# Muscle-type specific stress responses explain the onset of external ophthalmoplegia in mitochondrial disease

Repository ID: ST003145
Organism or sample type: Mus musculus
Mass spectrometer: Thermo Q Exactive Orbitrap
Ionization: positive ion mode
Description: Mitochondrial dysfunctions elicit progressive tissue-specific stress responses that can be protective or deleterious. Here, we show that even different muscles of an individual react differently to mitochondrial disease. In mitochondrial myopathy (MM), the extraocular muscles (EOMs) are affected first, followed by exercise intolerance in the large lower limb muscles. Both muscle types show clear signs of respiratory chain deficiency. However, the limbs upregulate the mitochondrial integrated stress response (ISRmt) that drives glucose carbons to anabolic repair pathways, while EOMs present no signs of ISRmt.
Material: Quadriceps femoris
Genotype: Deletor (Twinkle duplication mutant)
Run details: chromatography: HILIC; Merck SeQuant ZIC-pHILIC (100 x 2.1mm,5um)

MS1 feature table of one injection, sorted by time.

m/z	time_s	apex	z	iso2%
487.263	121	5.3e5	-	-
213.185	121	5.2e5	-	-
467.299	121	5.1e5	-	-
301.180	121	4.5e5	-	-
367.246	121	4.5e5	-	-
281.174	121	4.3e5	-	-
369.170	121	4.2e5	-	-
281.101	121	4.2e5	-	-
306.191	121	4.2e5	-	-
342.264	121	4.0e5	-	-
320.207	121	3.8e5	-	-
258.116	121	3.5e5	-	-
321.168	121	3.4e5	-	-
357.311	121	3.4e5	-	-
339.217	121	3.3e5	-	-
278.211	121	3.2e5	-	-
327.217	121	3.1e5	-	-
388.233	121	3.0e5	-	-
276.181	122	2.1e6	-	-
485.359	122	1.7e6	1	-
258.243	122	1.6e6	-	-
248.149	122	1.6e6	-	-
217.144	122	1.1e6	-	-
266.139	122	1.1e6	-	-
245.079	122	9.5e5	-	-
318.228	122	9.1e5	-	-
105.070	122	8.8e5	-	-
295.152	122	7.4e5	-	-
360.238	122	7.2e5	-	-
255.196	122	6.9e5	-	-
261.134	122	6.5e5	-	-
225.185	122	5.6e5	-	-
283.191	122	5.5e5	-	-
278.248	122	5.4e5	-	-
286.238	122	5.1e5	-	-
239.201	122	4.7e5	-	-
265.179	122	4.6e5	-	-
308.280	122	4.4e5	-	-
335.183	122	4.4e5	-	-
320.222	122	4.1e5	-	-
297.206	122	3.7e5	-	-
280.176	122	3.6e5	-	-
277.237	122	3.5e5	-	-
384.296	122	3.4e5	-	-
276.144	122	3.2e5	-	-
338.232	122	3.1e5	-	-
296.207	122	2.8e5	-	-
333.168	122	2.3e5	-	-
249.149	123	2.8e6	1	-
267.123	123	2.2e6	1	-
231.123	123	2.0e6	-	-
241.144	123	1.6e6	-	-
393.251	123	1.4e6	1	-
199.097	123	1.2e6	-	-
185.154	123	1.1e6	-	-
239.128	123	1.1e6	-	-
259.154	123	1.1e6	-	-
239.164	123	1.0e6	-	-
281.136	123	1.0e6	-	-
249.185	123	1.0e6	-	-
262.165	123	9.6e5	-	-
249.206	123	8.8e5	-	-
265.143	123	7.9e5	-	-
294.264	123	7.1e5	-	-
526.293	123	7.1e5	-	-
237.185	123	5.9e5	-	-
353.158	123	5.5e5	-	-
247.154	123	5.4e5	-	-
263.164	123	5.1e5	-	-
264.196	123	5.0e5	-	-
231.138	123	4.9e5	-	-
272.222	123	4.7e5	-	-
253.105	123	4.6e5	-	-
334.186	123	4.5e5	-	-
269.137	123	4.5e5	-	-
227.201	123	4.4e5	-	-
353.230	123	4.2e5	-	-
288.181	123	4.0e5	-	-
305.173	123	4.0e5	-	-
254.212	123	3.7e5	-	-
332.206	123	3.6e5	-	-
121.029	123	3.1e5	-	-
213.149	124	1.5e6	-	-
227.164	124	1.5e6	-	-
309.227	124	1.2e6	-	-
348.202	124	1.0e6	-	-
199.169	124	9.5e5	-	-
227.128	124	9.3e5	-	-
130.159	124	9.2e5	-	-
201.149	124	8.9e5	-	-
230.175	124	8.9e5	-	-
121.065	124	8.7e5	-	-
209.154	124	8.7e5	-	-
167.070	124	8.6e5	-	-
309.170	124	8.2e5	-	-
187.133	124	8.1e5	-	-
241.180	124	7.8e5	-	-
165.091	124	7.7e5	-	-
185.081	124	7.4e5	-	-
255.159	124	7.4e5	-	-
203.143	124	7.3e5	-	-
171.138	124	7.2e5	-	-
215.164	124	7.0e5	-	-
306.206	124	6.4e5	-	-
300.217	124	6.3e5	-	-
431.144	124	6.2e5	-	-
267.158	124	5.9e5	-	-
291.157	124	5.9e5	-	-
279.158	124	5.5e5	-	-
247.133	124	5.1e5	-	-
101.060	124	4.8e5	-	-
256.155	124	4.8e5	-	-
215.143	124	4.7e5	-	-
269.175	124	4.6e5	-	-
257.138	124	4.6e5	-	-
205.159	124	4.6e5	-	-
314.233	124	4.3e5	-	-
278.160	124	4.2e5	-	-
256.227	124	4.1e5	-	-
294.206	124	3.7e5	-	-
261.148	124	3.6e5	-	-
324.216	124	3.5e5	-	-
280.191	124	3.4e5	-	-
323.185	124	3.4e5	-	-
327.008	124	3.3e5	-	-
363.215	124	3.2e5	-	-
256.264	124	2.9e5	-	-
272.259	125	1.6e6	1	-
249.112	125	1.5e6	-	-
273.110	125	1.4e6	-	-
221.118	125	1.3e6	-	-
233.139	125	1.1e6	-	-
181.122	125	1.1e6	-	-
205.123	125	1.1e6	-	-
195.138	125	9.9e5	-	-
323.147	125	9.8e5	-	-
243.159	125	9.2e5	-	-
211.169	125	9.0e5	-	-
197.154	125	8.4e5	-	-
326.254	125	8.0e5	-	-
151.075	125	7.5e5	-	-
229.107	125	7.2e5	-	-
278.186	125	7.0e5	-	-
258.170	125	6.3e5	-	-
149.096	125	6.1e5	-	-
171.065	125	6.0e5	-	-
286.201	125	6.0e5	-	-
255.120	125	5.7e5	-	-
253.143	125	5.4e5	-	-
245.139	125	5.0e5	-	-
233.153	125	4.2e5	-	-
243.123	125	4.0e5	-	-
135.117	125	3.4e5	-	-
260.150	125	3.4e5	-	-
190.050	125	3.3e5	-	-
264.160	125	3.0e5	-	-
102.091	125	2.9e5	-	-
187.097	127	2.0e6	-	-
230.212	127	1.8e6	-	-
318.191	127	1.7e6	-	-
199.133	127	1.6e6	-	-
225.149	127	1.5e6	-	-
183.102	127	1.4e6	-	-
191.164	127	1.3e6	-	-
252.160	127	1.2e6	-	-
216.160	127	1.1e6	-	-
137.060	127	1.1e6	-	-
203.128	127	1.0e6	-	-
331.210	127	8.9e5	-	-
163.104	127	8.3e5	-	-
304.176	127	7.9e5	-	-
237.149	127	7.6e5	-	-
234.170	127	6.9e5	-	-
213.112	127	6.6e5	-	-
183.078	127	6.5e5	-	-
226.217	127	5.8e5	-	-
223.169	127	5.7e5	-	-
301.165	127	5.6e5	-	-
564.359	127	5.5e5	-	-
258.207	127	5.4e5	-	-
193.159	127	5.2e5	-	-
232.118	127	4.9e5	-	-
309.131	127	4.7e5	-	-
289.141	127	4.6e5	-	-
250.144	127	4.6e5	-	-
284.186	127	4.5e5	-	-
274.165	127	4.4e5	-	-
123.081	127	4.2e5	-	-
287.165	127	4.0e5	-	-
199.181	127	3.9e5	-	-
125.096	127	3.9e5	-	-
161.096	127	3.8e5	-	-
231.159	127	3.8e5	-	-
296.186	127	3.7e5	-	-
271.154	127	3.3e5	-	-
133.101	127	2.9e5	-	-
246.170	128	2.8e6	-	-
185.118	128	1.6e6	-	-
167.107	128	1.4e6	-	-
278.152	128	1.4e6	-	-
211.133	128	1.1e6	-	-
149.060	128	8.6e5	-	-
158.154	128	8.4e5	-	-
183.138	128	7.7e5	-	-
235.154	128	5.7e5	-	-
204.106	128	5.5e5	-	-
224.186	128	5.1e5	-	-
272.186	128	4.8e5	-	-
217.163	128	4.6e5	-	-
139.112	128	4.4e5	-	-
240.196	128	4.1e5	-	-
247.092	128	3.3e5	-	-
238.217	128	3.1e5	-	-
276.217	128	3.1e5	-	-
163.076	128	3.1e5	-	-
355.173	128	2.9e5	-	-
121.101	128	2.7e5	-	-
177.128	129	2.3e6	1	-
195.102	129	1.9e6	-	-
175.112	129	1.8e6	-	-
200.201	129	1.5e6	-	-
223.133	129	1.0e6	-	-
229.144	129	9.5e5	-	-
207.159	129	9.4e5	-	-
221.154	129	9.3e5	-	-
153.091	129	8.3e5	-	-
192.138	129	5.8e5	-	-
257.115	129	5.7e5	-	-
136.084	129	5.6e5	-	-
194.118	129	5.6e5	-	-
282.206	129	3.9e5	-	-
230.139	129	3.8e5	-	-
256.191	129	3.7e5	-	-
179.143	129	3.3e5	-	-
242.212	129	3.2e5	-	-
268.154	129	3.1e5	-	-
261.110	129	2.9e5	-	-
287.148	129	2.7e5	-	-
217.123	130	2.8e6	-	-
202.144	130	2.1e6	1	-
217.107	130	1.8e6	-	-
299.123	130	1.5e6	-	-
188.128	130	1.4e6	-	-
222.149	130	1.2e6	-	-
209.118	130	9.0e5	-	-
520.333	130	8.6e5	-	-
173.081	130	8.4e5	-	-
371.168	130	8.3e5	-	-
290.160	130	8.1e5	-	-
107.070	130	8.0e5	-	-
177.091	130	7.2e5	-	-
383.105	130	7.0e5	-	-
366.213	130	6.7e5	-	-
193.123	130	6.5e5	-	-
191.107	130	6.5e5	-	-
332.170	130	5.4e5	-	-
118.065	130	5.1e5	-	-
219.123	130	5.0e5	-	-
167.143	130	4.5e5	-	-
189.128	130	4.4e5	-	-
244.155	130	3.9e5	-	-
157.122	130	3.8e5	-	-
608.385	130	3.7e5	-	-
288.196	130	3.5e5	-	-
274.142	130	3.4e5	-	-
248.165	130	3.3e5	-	-
203.107	130	3.0e5	-	-
331.175	130	2.9e5	-	-
201.128	131	2.7e6	1	-
198.185	131	2.4e6	1	-
171.102	131	2.1e6	-	-
232.133	131	1.6e6	-	-
476.307	131	1.2e6	1	-
180.160	131	1.2e6	-	-
214.180	131	1.2e6	-	-
238.120	131	1.2e6	-	-
200.165	131	1.2e6	-	-
234.134	131	1.1e6	-	-
107.049	131	1.0e6	-	-
169.122	131	9.8e5	-	-
234.149	131	7.4e5	-	-
242.175	131	7.0e5	-	-
216.123	131	6.3e5	-	-
314.218	131	4.9e5	-	-
224.165	131	4.4e5	-	-
295.115	131	3.8e5	-	-
300.181	131	3.7e5	-	-
208.170	131	3.5e5	-	-
212.128	131	3.2e5	-	-
238.180	131	2.8e5	-	-
266.173	132	2.5e6	-	-
264.181	132	8.8e5	-	-
185.115	132	5.6e5	-	-
214.123	132	5.0e5	-	-
123.117	132	4.3e5	-	-
578.338	132	4.2e5	-	-
288.155	132	3.7e5	-	-
325.249	132	3.4e5	-	-
204.160	132	3.3e5	-	-
270.191	134	8.9e5	-	-
172.170	134	7.9e5	-	-
341.157	134	7.9e5	-	-
336.202	134	7.1e5	-	-
260.259	134	7.1e5	-	-
181.086	134	4.7e5	-	-
342.239	134	4.3e5	-	-
189.112	134	4.2e5	-	-
168.138	134	4.1e5	-	-
189.091	134	3.4e5	-	-
191.128	134	3.4e5	-	-
289.249	134	3.0e5	-	-
133.101	134	2.8e5	-	-
311.233	134	2.5e5	-	-
432.280	135	1.9e6	1	-
484.231	135	1.6e6	-	-
202.108	135	7.3e5	-	-
180.138	135	7.3e5	-	-
534.311	135	6.9e5	-	-
248.186	135	6.7e5	-	-
198.149	135	6.7e5	-	-
85.065	135	4.9e5	-	-
220.133	135	4.4e5	-	-
280.167	135	4.2e5	-	-
257.222	135	3.4e5	-	-
298.186	135	3.3e5	-	-
259.116	135	2.5e5	-	-
339.142	135	2.5e5	-	-
251.201	135	2.4e5	-	-
262.202	135	2.3e5	-	-
149.117	136	1.4e6	-	-
490.286	136	8.1e5	-	-
139.076	136	6.0e5	-	-
319.259	136	5.6e5	-	-
223.144	136	4.9e5	-	-
115.075	136	4.0e5	-	-
166.144	136	2.3e5	-	-
171.149	137	2.3e6	-	-
155.107	137	1.1e6	-	-
73.065	137	1.0e6	-	-
186.149	137	8.5e5	-	-
184.133	137	8.4e5	-	-
254.160	137	8.0e5	-	-
190.123	137	5.6e5	-	-
178.123	137	4.9e5	-	-
253.164	137	4.7e5	-	-
59.049	137	4.6e5	-	-
323.110	137	4.5e5	-	-
127.112	137	4.4e5	-	-
226.165	137	3.9e5	-	-
240.144	137	3.4e5	-	-
236.128	137	3.3e5	-	-
170.154	137	3.2e5	-	-
236.105	137	3.1e5	-	-
230.248	137	3.0e5	-	-
252.144	137	2.9e5	-	-
174.155	137	2.9e5	-	-
220.118	137	2.8e5	-	-
103.075	137	2.7e5	-	-
178.159	137	2.5e5	-	-
257.100	137	2.5e5	-	-
144.138	137	2.2e5	-	-
206.175	138	2.5e6	-	-
179.107	138	2.0e6	-	-
210.170	138	1.2e6	-	-
268.176	138	1.1e6	-	-
194.115	138	1.1e6	-	-
180.102	138	1.0e6	-	-
208.134	138	9.8e5	-	-
197.118	138	9.8e5	-	-
190.090	138	9.6e5	-	-
196.097	138	8.6e5	-	-
146.118	138	8.5e5	-	-
164.107	138	8.5e5	-	-
327.202	138	8.2e5	-	-
109.101	138	8.0e5	-	-
223.154	138	6.5e5	-	-
173.117	138	5.7e5	-	-
327.142	138	4.4e5	-	-
273.131	138	4.3e5	-	-
154.123	138	4.1e5	-	-
194.154	138	4.0e5	-	-
349.185	138	3.9e5	-	-
275.187	138	3.8e5	-	-
151.112	138	3.3e5	-	-
136.112	138	2.9e5	-	-
212.165	139	8.9e5	-	-
182.154	139	7.5e5	-	-
239.089	139	6.4e5	-	-
232.155	139	4.8e5	-	-
117.091	139	4.1e5	-	-
207.123	139	3.8e5	-	-
228.160	139	3.7e5	-	-
217.191	139	3.0e5	-	-
292.176	141	8.7e5	-	-
150.092	141	7.3e5	-	-
140.107	141	7.2e5	-	-
224.149	141	6.5e5	-	-
322.186	141	4.1e5	-	-
217.081	141	4.1e5	-	-
206.118	141	2.9e5	-	-
